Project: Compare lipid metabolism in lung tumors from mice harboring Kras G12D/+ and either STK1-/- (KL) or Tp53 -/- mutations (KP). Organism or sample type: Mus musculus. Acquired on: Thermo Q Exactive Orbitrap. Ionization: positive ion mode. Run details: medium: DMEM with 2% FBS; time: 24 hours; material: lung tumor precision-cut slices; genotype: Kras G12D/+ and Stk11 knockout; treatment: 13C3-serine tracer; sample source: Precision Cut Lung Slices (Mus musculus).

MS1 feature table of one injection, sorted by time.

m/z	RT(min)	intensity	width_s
799.547	11.12	1.9e6	4
583.508	11.12	8.4e5	7
870.754	11.12	7.9e5	7
512.276	11.12	7.8e5	4
736.584	11.12	6.1e5	3
785.532	11.12	5.8e5	5
909.804	11.12	5.8e5	6
758.540	11.13	1.3e6	6
613.596	11.13	1.2e6	6
1528.065	11.13	8.3e5	4
1489.066	11.13	8.3e5	5
1472.040	11.14	5.6e6	4
1024.677	11.14	5.6e6	5
1382.020	11.14	4.2e6	5
1229.771	11.14	3.1e6	5
727.506	11.14	2.9e6	8
1586.072	11.14	2.5e6	5
888.593	11.14	1.8e6	4
1405.073	11.14	1.1e6	4
659.511	11.14	1.0e6	5
1006.667	11.14	7.8e5	5
1433.040	11.14	7.4e5	3
1032.727	11.14	7.3e5	5
1015.722	11.14	6.0e5	4
905.791	11.14	5.9e5	6
1608.056	11.14	5.5e5	5
679.448	11.15	2.2e6	4
1494.051	11.15	7.0e5	3
526.292	11.15	6.4e5	6
610.539	11.15	5.5e5	11
1450.083	11.15	1.9e6	5
1620.092	11.15	1.8e6	3
852.575	11.15	1.3e6	6
1522.048	11.15	1.3e6	5
1527.062	11.15	7.3e5	4
1470.053	11.16	1.6e6	4
544.303	11.16	1.1e6	4
1412.049	11.16	7.6e5	7
771.514	11.17	6.9e6	7
731.520	11.17	1.2e6	4
1384.028	11.17	1.2e6	6
713.509	11.17	1.1e6	6
787.485	11.17	5.6e5	5
1515.084	11.18	5.6e6	4
708.552	11.18	2.2e6	5
1520.039	11.18	1.5e6	5
784.584	11.18	7.5e5	9
698.556	11.18	6.4e5	8
828.575	11.18	5.6e5	6
1523.053	11.19	7.9e5	3
726.503	11.20	6.8e6	7
677.558	11.20	5.4e6	6
1612.089	11.20	2.1e6	7
1502.071	11.20	1.1e6	4
1629.114	11.20	7.5e5	5
773.519	11.20	7.5e5	5
721.584	11.21	2.5e6	5
1430.036	11.21	1.2e6	8
1441.046	11.21	8.4e5	3
688.528	11.21	7.7e5	12
792.553	11.21	6.7e5	6
1660.089	11.22	3.2e6	4
786.527	11.22	1.3e6	19
736.510	11.22	1.2e6	10
566.522	11.22	1.1e6	5
737.494	11.22	7.8e5	4
615.534	11.22	6.1e5	5
909.804	11.22	5.5e5	5
662.475	11.22	6.2e6	8
774.563	11.22	3.4e6	6
1677.113	11.22	1.0e6	3
760.547	11.22	6.8e5	3
1411.001	11.22	6.2e5	3
765.583	11.22	5.5e5	5
1636.088	11.23	4.0e6	5
830.553	11.23	3.9e6	8
783.552	11.23	1.3e6	5
933.545	11.23	1.3e6	5
1615.078	11.23	1.2e6	6
736.584	11.23	1.1e6	4
587.539	11.23	7.3e5	4
1477.047	11.24	3.9e6	4
1653.113	11.24	1.4e6	5
737.514	11.24	7.1e5	14
833.782	11.24	6.0e5	15
715.654	11.24	5.9e5	4
1432.037	11.25	4.6e6	5
1591.078	11.25	2.1e6	6
886.549	11.25	9.7e5	3
797.551	11.25	7.4e5	7
773.532	11.25	7.3e5	3
672.541	11.25	5.9e5	3
852.553	11.26	2.5e6	6
1503.062	11.26	1.6e6	10
734.568	11.26	1.4e6	6
1639.100	11.26	1.2e6	4
891.577	11.26	1.1e6	5
603.293	11.26	1.0e6	5
1457.041	11.26	9.6e5	5
1686.103	11.26	8.0e5	12
1774.120	11.27	5.0e6	5
1479.061	11.27	4.5e6	7
1750.120	11.27	2.7e6	5
612.591	11.27	2.6e6	18
583.323	11.27	1.4e6	5
764.579	11.27	9.5e5	6
1649.084	11.27	9.3e5	7
827.663	11.27	9.0e5	6
900.775	11.27	8.8e5	9
1524.073	11.27	8.0e5	7
664.480	11.27	6.1e5	6
909.545	11.28	4.0e6	6
1592.082	11.28	1.7e6	6
974.795	11.28	9.0e5	16
1767.146	11.28	6.9e5	4
686.511	11.28	5.9e5	4
693.600	11.29	5.4e6	5
620.565	11.29	3.8e6	5
1791.148	11.29	1.8e6	4
822.562	11.29	1.3e6	5
1726.116	11.29	7.5e5	4
1610.072	11.29	6.5e5	5
809.605	11.29	2.8e6	5
1662.100	11.29	2.1e6	10
1527.063	11.29	1.2e6	5
1710.105	11.29	5.8e5	5
1680.133	11.29	5.8e5	4
873.763	11.29	5.7e5	7
1482.051	11.30	2.9e6	4
675.589	11.30	2.6e6	4
1618.097	11.30	2.3e6	6
686.476	11.30	2.2e6	5
1420.036	11.30	1.7e6	3
750.504	11.30	1.2e6	6
649.400	11.30	1.2e6	5
770.532	11.30	9.9e5	11
1728.126	11.30	5.8e5	7
1652.094	11.30	5.7e5	5
1458.052	11.31	5.6e6	7
828.553	11.31	4.2e6	5
727.576	11.31	2.0e6	5
1396.036	11.31	1.9e6	5
743.541	11.31	1.7e6	14
1470.052	11.31	1.5e6	4
1437.061	11.31	1.5e6	6
800.519	11.31	1.2e6	6
712.526	11.31	1.1e6	7
1467.063	11.31	8.9e5	6
765.536	11.32	6.3e6	13
844.614	11.32	2.2e6	5
565.518	11.32	2.1e6	12
805.575	11.32	1.0e6	5
1425.063	11.32	8.6e5	5
538.519	11.32	8.6e5	13
845.529	11.32	7.9e5	5
1641.093	11.32	7.6e5	9
1724.102	11.32	6.9e5	6
1580.081	11.32	6.7e5	6
1617.092	11.33	2.0e6	7
737.532	11.33	5.5e5	3
873.621	11.34	9.4e5	7
1687.107	11.34	9.1e5	7
1613.091	11.34	8.4e5	7
715.509	11.34	6.1e5	3
1553.078	11.35	2.7e6	6
1446.052	11.35	2.6e6	5
776.521	11.35	1.8e6	6
1026.693	11.35	1.7e6	6
795.582	11.35	1.4e6	7
1532.072	11.35	1.2e6	6
1028.699	11.35	9.6e5	5
1700.103	11.35	8.6e5	8
813.976	11.35	8.4e5	4
531.407	11.36	6.9e6	5
845.618	11.36	1.1e6	6
1566.076	11.36	1.0e6	5
657.234	11.36	9.1e5	7
520.508	11.36	8.4e5	6
865.633	11.36	6.3e5	5
662.511	11.36	6.6e6	6
736.490	11.36	6.2e6	6
1611.083	11.36	8.0e5	12
726.506	11.36	7.4e5	4
715.528	11.36	6.9e5	4
537.524	11.36	6.0e5	5
1392.043	11.36	5.7e5	3
1529.078	11.37	5.2e6	5
797.530	11.37	2.2e6	7
606.544	11.37	1.9e6	12
1027.697	11.37	1.3e6	5
1542.072	11.37	8.8e5	10
1588.086	11.37	8.6e5	8
777.523	11.37	7.3e5	8
823.568	11.37	7.3e5	15
1550.087	11.37	6.3e5	4
1590.095	11.37	6.1e5	4
834.561	11.37	5.5e5	4
913.579	11.38	5.7e6	5
838.595	11.38	1.3e6	5
821.531	11.38	1.3e6	2
563.539	11.38	9.0e5	4
923.637	11.38	7.6e5	5
1544.080	11.38	6.1e5	8
1418.058	11.38	6.0e5	4
1463.030	11.38	5.6e5	3
742.536	11.39	3.9e6	14
1481.100	11.39	8.2e5	4
691.501	11.39	6.2e5	6
790.549	11.40	3.7e6	9
738.542	11.40	2.4e6	6
796.549	11.40	2.2e6	5
736.585	11.40	1.5e6	6
694.479	11.40	1.5e6	6
1418.020	11.40	1.4e6	5
813.574	11.40	1.0e6	5
1625.083	11.40	6.2e5	5
885.545	11.40	5.9e5	7
1492.062	11.40	5.7e5	6
769.498	11.40	5.5e5	4
1394.058	11.41	3.4e6	4
766.593	11.41	1.2e6	6
1442.020	11.41	8.0e5	3
858.524	11.41	7.4e5	6
686.510	11.41	7.0e5	5
1545.085	11.41	6.3e5	8
1652.092	11.41	5.9e5	6
814.594	11.42	4.2e6	5
1558.083	11.42	1.2e6	4
810.562	11.42	1.1e6	4
1587.083	11.42	9.9e5	6
1543.076	11.42	8.0e5	8
1469.074	11.42	7.6e5	9
526.292	11.42	7.1e5	9
1627.087	11.42	6.9e5	5
748.549	11.42	2.0e6	7
734.568	11.42	1.5e6	6
790.594	11.42	1.0e6	4
547.471	11.42	9.5e5	7
620.465	11.42	9.5e5	5
724.526	11.42	6.4e5	6
591.534	11.43	5.4e6	6
785.605	11.43	3.7e6	5
873.584	11.43	3.6e6	5
826.535	11.43	2.4e6	4
613.555	11.43	2.4e6	6
768.579	11.43	2.3e6	5
715.575	11.43	1.7e6	6
824.579	11.43	1.6e6	7
763.547	11.43	1.2e6	4
825.755	11.43	1.2e6	8
531.462	11.43	8.4e5	8
1579.093	11.43	8.0e5	4
502.292	11.43	7.5e5	5
534.488	11.43	7.3e5	4
696.496	11.43	6.8e5	5
831.775	11.43	6.7e5	8
595.559	11.43	6.6e5	3
761.515	11.43	6.6e5	7
760.583	11.43	6.0e5	5
1497.072	11.43	5.8e5	4
808.568	11.44	5.8e6	6
745.585	11.44	2.4e6	4
784.585	11.44	2.3e6	4
835.787	11.44	1.0e6	7
622.480	11.44	9.1e5	5
1472.068	11.44	9.1e5	3
540.534	11.44	8.5e5	6
811.522	11.44	7.9e5	8
710.474	11.44	7.5e5	5
767.599	11.44	7.1e5	5
1494.083	11.44	7.0e5	3
859.528	11.44	6.3e5	12
1448.068	11.45	6.8e6	5
516.425	11.45	5.0e6	5
1522.083	11.45	2.5e6	5
772.547	11.45	2.2e6	6
821.742	11.45	2.1e6	9
790.573	11.45	1.7e6	4
1608.101	11.45	1.4e6	4
564.428	11.45	1.3e6	4
834.525	11.45	1.3e6	10
833.782	11.45	9.9e5	6
714.542	11.45	8.9e5	7
842.589	11.46	4.7e6	4
741.543	11.46	2.0e6	4
825.562	11.46	1.9e6	5
1255.788	11.46	1.7e6	4
777.563	11.46	1.3e6	4
741.521	11.46	1.2e6	6
829.678	11.46	7.3e5	4
735.553	11.46	5.7e5	13
827.761	11.46	5.5e5	4
850.558	11.46	5.5e5	5
889.580	11.47	6.6e6	5
1584.099	11.47	2.4e6	5
722.563	11.47	1.3e6	4
1453.099	11.47	8.6e5	4
1556.096	11.47	6.2e5	3
824.751	11.48	3.1e6	10
802.534	11.48	2.4e6	5
835.621	11.48	1.6e6	5
822.744	11.48	9.2e5	14
1593.092	11.48	7.7e5	6
540.498	11.48	6.6e5	6
721.585	11.49	6.8e6	5
1560.099	11.49	6.3e6	4
688.527	11.49	4.5e6	6
1498.083	11.49	3.9e6	4
646.581	11.49	2.3e6	5
1479.115	11.49	1.7e6	4
666.507	11.49	1.6e6	9
691.574	11.49	1.3e6	5
856.591	11.49	1.2e6	3
1503.115	11.49	9.0e5	4
900.781	11.49	8.9e5	7
894.600	11.49	8.8e5	3
1569.088	11.49	7.9e5	12
897.583	11.49	2.3e6	5
676.490	11.49	1.2e6	6
638.558	11.49	1.0e6	4
1518.053	11.49	8.1e5	6
764.557	11.49	6.9e5	5
914.610	11.49	5.9e5	3
637.555	11.50	1.5e6	5
1446.088	11.50	1.4e6	4
1494.051	11.50	9.3e5	4
840.609	11.50	6.8e5	3
829.768	11.50	5.5e5	7
636.496	11.51	2.2e6	4
1426.136	11.51	1.3e6	3
1634.113	11.51	9.8e5	4
1466.076	11.51	7.8e5	2
1507.121	11.52	3.0e6	3
864.639	11.52	1.8e6	5
1610.111	11.52	1.3e6	3
1540.112	11.52	9.4e5	4
1470.088	11.52	7.7e5	4
1458.109	11.52	6.8e5	3
573.487	11.52	5.6e5	4
1393.109	11.53	4.0e6	3
681.523	11.53	4.0e6	4
1441.071	11.53	3.1e6	3
1557.134	11.53	2.7e6	2
1418.077	11.53	2.0e6	3
1581.136	11.53	1.4e6	2
1516.112	11.53	1.3e6	4
1542.121	11.53	7.5e5	4
712.526	11.54	5.4e6	4
776.580	11.54	3.2e6	4
646.480	11.54	1.1e6	4
746.533	11.54	8.9e5	5
1534.136	11.55	1.5e6	2
818.591	11.55	1.2e6	7
762.542	11.55	1.2e6	4
1424.067	11.56	6.5e6	4
1396.073	11.56	3.2e6	4
768.573	11.56	2.5e6	5
682.561	11.56	2.4e6	7
1420.034	11.56	2.0e6	5
700.573	11.56	6.6e6	6
661.526	11.56	4.1e6	4
1519.077	11.57	1.6e6	3
1457.077	11.57	1.6e6	4
1545.087	11.57	6.7e5	3
866.582	11.58	1.3e6	8
765.584	11.58	8.2e5	7
1070.292	11.58	6.8e5	4
1435.054	11.59	2.1e6	7
702.580	11.59	1.3e6	6
1367.056	11.59	9.4e5	7
1571.110	11.61	1.4e6	7
1411.057	11.61	7.2e5	5
812.521	11.62	2.0e6	5
1521.083	11.62	1.1e6	6
1542.072	11.62	8.0e5	6
521.511	11.62	6.8e5	4
1450.082	11.63	5.9e6	5
1474.083	11.63	3.3e6	5
865.578	11.63	2.6e6	7
1434.051	11.63	2.5e6	6
1420.074	11.63	1.7e6	6
744.493	11.63	1.6e6	8
1427.030	11.63	1.4e6	4
1070.792	11.63	1.2e6	3
1444.035	11.63	3.4e6	5
1470.090	11.63	2.6e6	4
882.606	11.63	2.4e6	9
1410.056	11.63	1.2e6	4
1370.021	11.64	3.2e6	4
670.480	11.64	2.9e6	6
1518.071	11.64	1.3e6	7
1495.058	11.64	1.1e6	3
766.594	11.65	4.8e6	4
714.541	11.65	4.3e6	6
738.541	11.65	4.1e6	4
1483.094	11.65	4.1e6	3
915.594	11.65	2.6e6	3
520.508	11.65	1.8e6	9
628.538	11.65	1.5e6	3
1422.085	11.65	1.1e6	6
